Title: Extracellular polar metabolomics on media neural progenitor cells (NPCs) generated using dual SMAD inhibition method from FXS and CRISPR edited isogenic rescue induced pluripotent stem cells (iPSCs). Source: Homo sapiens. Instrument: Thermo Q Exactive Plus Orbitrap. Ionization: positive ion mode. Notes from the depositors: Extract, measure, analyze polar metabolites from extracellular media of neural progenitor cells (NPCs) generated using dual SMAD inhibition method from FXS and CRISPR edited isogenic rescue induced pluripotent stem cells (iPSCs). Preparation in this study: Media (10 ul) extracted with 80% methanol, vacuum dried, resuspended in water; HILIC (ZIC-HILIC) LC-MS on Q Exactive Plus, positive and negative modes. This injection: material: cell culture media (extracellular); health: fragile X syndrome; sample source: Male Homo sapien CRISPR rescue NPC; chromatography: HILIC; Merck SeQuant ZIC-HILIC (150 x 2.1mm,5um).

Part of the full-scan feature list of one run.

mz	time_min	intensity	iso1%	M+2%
169.076	6.14	1.4e5	-	-
202.107	6.14	1.1e5	-	-
233.035	6.14	7.1e4	-	-
207.017	6.14	6.5e4	-	-
227.102	6.14	6.5e4	-	-
103.087	6.14	5.0e4	-	-
162.077	6.17	7.1e4	-	-
255.243	6.17	6.2e4	-	-
191.139	6.17	5.6e4	-	-
141.066	6.19	2.0e5	-	-
99.056	6.19	1.6e5	-	-
142.050	6.19	1.2e5	-	-
193.118	6.19	1.1e5	-	-
142.086	6.19	9.0e4	-	-
146.129	6.19	7.5e4	-	-
196.108	6.19	7.1e4	-	-
108.045	6.19	6.8e4	-	-
117.139	6.19	6.2e4	-	-
215.139	6.19	6.1e4	-	-
247.166	6.22	4.5e5	-	-
146.980	6.22	4.1e5	-	-
236.149	6.22	1.5e5	-	-
166.107	6.22	1.5e5	-	-
128.954	6.22	1.4e5	-	-
87.056	6.22	8.9e4	-	-
124.041	6.22	7.9e4	-	-
128.126	6.22	7.4e4	-	-
123.092	6.24	2.2e5	-	-
261.030	6.24	1.7e5	-	-
167.093	6.24	1.2e5	-	-
197.092	6.24	9.6e4	-	-
209.092	6.24	9.4e4	-	-
171.076	6.24	8.3e4	-	-
96.064	6.24	8.1e4	-	-
186.112	6.24	5.7e4	-	-
73.077	6.26	4.4e5	-	-
150.077	6.26	4.1e5	-	-
113.071	6.26	3.8e5	-	-
129.139	6.26	2.0e5	-	-
108.068	6.26	1.6e5	-	-
222.123	6.26	1.0e5	-	-
163.108	6.26	1.0e5	-	-
130.097	6.26	9.9e4	-	-
128.082	6.26	7.0e4	-	-
164.082	6.26	5.8e4	-	-
153.121	6.26	5.5e4	-	-
339.373	6.29	2.1e5	-	-
211.107	6.29	1.8e5	-	-
270.217	6.29	8.8e4	-	-
189.113	6.29	6.5e4	-	-
476.306	6.29	6.1e4	-	-
133.097	6.31	2.8e5	-	-
125.082	6.31	1.2e5	-	-
141.051	6.31	8.5e4	-	-
116.143	6.31	8.2e4	-	-
212.212	6.31	5.9e4	-	-
178.107	6.34	1.7e5	-	-
124.039	6.34	8.3e4	-	-
116.126	6.34	7.8e4	-	-
143.039	6.34	6.8e4	-	-
279.159	6.36	1.3e5	-	-
212.084	6.36	1.0e5	-	-
203.102	6.36	7.8e4	-	-
142.123	6.36	5.4e4	-	-
189.123	6.38	3.5e5	-	-
190.144	6.38	3.2e5	-	-
170.092	6.38	3.0e5	-	-
130.086	6.38	2.6e5	-	-
198.123	6.38	2.3e5	-	-
219.080	6.38	1.4e5	-	-
182.084	6.38	1.3e5	-	-
112.100	6.38	1.1e5	-	-
192.087	6.38	1.1e5	-	-
221.092	6.38	9.9e4	-	-
118.092	6.41	2.1e5	-	-
223.165	6.41	2.1e5	-	-
432.092	6.41	2.0e5	-	-
278.123	6.41	2.0e5	-	-
247.106	6.41	1.4e5	-	-
333.168	6.41	1.1e5	-	-
261.144	6.41	8.8e4	-	-
313.175	6.41	7.2e4	-	-
179.154	6.41	7.2e4	-	-
261.121	6.41	7.0e4	-	-
356.184	6.41	6.9e4	-	-
147.055	6.41	6.9e4	-	-
106.099	6.41	6.7e4	-	-
188.139	6.41	6.6e4	-	-
257.147	6.41	6.6e4	-	-
355.368	6.41	6.6e4	-	-
163.112	6.41	6.4e4	-	-
157.170	6.41	6.0e4	-	-
207.112	6.41	5.7e4	-	-
190.107	6.43	2.4e5	-	-
196.064	6.43	2.1e5	-	-
122.071	6.43	1.9e5	-	-
238.086	6.43	1.8e5	-	-
298.161	6.43	1.7e5	-	-
354.078	6.43	1.5e5	-	-
212.105	6.43	1.3e5	-	-
